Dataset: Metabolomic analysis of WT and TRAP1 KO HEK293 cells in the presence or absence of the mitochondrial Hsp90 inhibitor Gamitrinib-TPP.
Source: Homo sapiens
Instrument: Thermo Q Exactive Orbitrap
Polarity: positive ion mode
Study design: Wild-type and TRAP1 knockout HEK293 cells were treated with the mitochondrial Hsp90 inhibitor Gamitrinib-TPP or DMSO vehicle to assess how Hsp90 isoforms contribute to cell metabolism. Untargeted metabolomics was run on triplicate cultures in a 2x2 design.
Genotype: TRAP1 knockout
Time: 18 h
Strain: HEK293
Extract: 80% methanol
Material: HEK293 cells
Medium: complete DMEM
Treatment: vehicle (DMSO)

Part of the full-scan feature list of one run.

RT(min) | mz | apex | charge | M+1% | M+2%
0.27 | 304.899 | 1.4e4 | - | - | -
0.36 | 115.123 | 4.0e4 | - | - | -
0.58 | 152.071 | 3.9e4 | - | - | -
0.76 | 152.071 | 3.5e4 | - | - | -
1.10 | 152.071 | 3.3e4 | - | - | -
1.25 | 242.223 | 4.9e4 | - | - | -
1.41 | 175.123 | 1.7e4 | - | - | -
1.43 | 114.128 | 3.4e4 | - | - | -
1.54 | 152.071 | 3.2e4 | - | - | -
1.59 | 85.051 | 2.0e4 | - | - | -
1.59 | 168.946 | 1.8e4 | - | - | -
1.59 | 647.458 | 1.6e4 | 1 | 51 | -
1.61 | 151.073 | 3.1e4 | - | - | -
1.63 | 114.095 | 1.4e4 | - | - | -
1.90 | 838.558 | 1.5e4 | - | - | -
1.94 | 638.337 | 1.6e5 | 1 | 36 | -
1.94 | 766.560 | 6.1e4 | - | - | -
1.94 | 621.310 | 4.6e4 | - | - | -
1.94 | 548.301 | 4.2e4 | 1 | 45 | -
1.94 | 186.995 | 1.8e4 | - | - | -
1.96 | 663.453 | 2.3e5 | 1 | 45 | 14
1.96 | 654.332 | 1.0e5 | 1 | 39 | -
1.96 | 934.640 | 3.8e4 | - | - | -
1.96 | 685.435 | 3.7e4 | - | - | -
1.96 | 758.221 | 3.5e4 | - | - | -
1.96 | 759.222 | 3.2e4 | - | - | -
1.96 | 570.384 | 2.8e4 | - | - | -
1.96 | 760.220 | 2.5e4 | - | - | -
1.96 | 721.506 | 2.0e4 | - | - | -
1.96 | 531.274 | 2.0e4 | - | - | -
1.98 | 556.369 | 2.1e5 | 1 | 29 | -
1.98 | 644.421 | 9.6e4 | 1 | 43 | -
1.98 | 452.321 | 6.0e4 | - | - | -
1.98 | 658.437 | 5.0e4 | - | - | -
1.98 | 684.202 | 4.4e4 | 1 | 62 | 41
1.98 | 702.463 | 3.3e4 | - | - | -
1.98 | 325.202 | 3.0e4 | - | - | -
1.98 | 674.432 | 3.0e4 | - | - | -
1.98 | 416.267 | 2.8e4 | - | - | -
1.98 | 556.441 | 2.7e4 | - | - | -
